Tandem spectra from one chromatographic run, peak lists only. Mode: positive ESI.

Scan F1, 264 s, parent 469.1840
mz_array <- c(133.067, 151.059, 319.119, 384.456, 459.049, 469.180)
intensity_array <- c(15, 3, 6, 3, 3, 100)

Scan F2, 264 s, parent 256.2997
mz_array <- c(84.961, 140.068, 141.073, 144.176, 176.941, 188.094, 204.936, 212.239, 222.946, 232.928, 234.956, 250.939, 256.299)
intensity_array <- c(11, 74, 3, 15, 10, 4, 9, 5, 5, 20, 8, 15, 100)

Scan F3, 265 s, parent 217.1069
mz_array <- c(83.050, 89.060, 101.060, 111.044, 112.048, 127.075, 129.055, 155.070, 156.074, 173.081, 174.084, 199.097, 217.107)
intensity_array <- c(16, 8, 14, 51, 4, 6, 23, 100, 11, 75, 8, 8, 71)

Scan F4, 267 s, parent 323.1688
mz_array <- c(101.061, 111.046, 129.055, 155.070, 173.081, 174.087, 199.099, 217.107, 218.110, 261.134)
intensity_array <- c(5, 27, 10, 51, 58, 5, 7, 100, 15, 6)

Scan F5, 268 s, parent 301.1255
mz_array <- c(84.961, 89.061, 155.071, 175.870, 191.012, 254.285, 301.125)
intensity_array <- c(1, 2, 2, 1, 1, 5, 100)

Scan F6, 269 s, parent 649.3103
mz_array <- c(111.045, 124.021, 127.970, 155.070, 156.075, 173.083, 217.110, 335.238, 339.417, 372.817, 436.708, 570.717, 605.284, 649.320)
intensity_array <- c(22, 6, 5, 100, 7, 30, 30, 7, 5, 6, 6, 6, 7, 27)

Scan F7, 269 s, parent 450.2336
mz_array <- c(83.050, 111.044, 155.070, 156.074, 173.081, 217.107, 389.180, 433.206, 434.210, 435.211)
intensity_array <- c(4, 13, 100, 9, 20, 17, 11, 78, 21, 5)

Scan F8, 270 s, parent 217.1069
mz_array <- c(83.050, 89.060, 101.060, 111.044, 127.075, 129.055, 155.070, 156.074, 173.081, 174.084, 199.096, 217.107)
intensity_array <- c(15, 9, 14, 49, 5, 24, 100, 12, 71, 8, 8, 67)

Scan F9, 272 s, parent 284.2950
mz_array <- c(99.081, 100.084, 186.221, 284.294)
intensity_array <- c(38, 3, 12, 100)

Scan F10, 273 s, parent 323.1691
mz_array <- c(89.061, 101.061, 111.044, 129.055, 155.070, 156.076, 173.081, 174.084, 199.096, 217.107, 218.110, 261.133)
intensity_array <- c(4, 4, 28, 10, 54, 4, 60, 7, 10, 100, 13, 9)

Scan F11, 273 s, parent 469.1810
mz_array <- c(133.065, 134.069, 319.115, 469.181)
intensity_array <- c(55, 5, 17, 100)

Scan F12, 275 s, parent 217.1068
mz_array <- c(83.050, 89.060, 101.060, 111.044, 127.076, 129.055, 155.070, 156.073, 173.081, 174.084, 199.096, 217.107)
intensity_array <- c(16, 9, 11, 48, 5, 21, 100, 10, 71, 7, 7, 67)

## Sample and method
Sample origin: Homo sapiens
MS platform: Q Exactive
Study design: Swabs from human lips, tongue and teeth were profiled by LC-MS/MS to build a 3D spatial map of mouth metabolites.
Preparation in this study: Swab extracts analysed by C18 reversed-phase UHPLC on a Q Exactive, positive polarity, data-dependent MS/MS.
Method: C18 RP-UHPLC, Q Exactive, positive mode
Material: mouth swab
Title: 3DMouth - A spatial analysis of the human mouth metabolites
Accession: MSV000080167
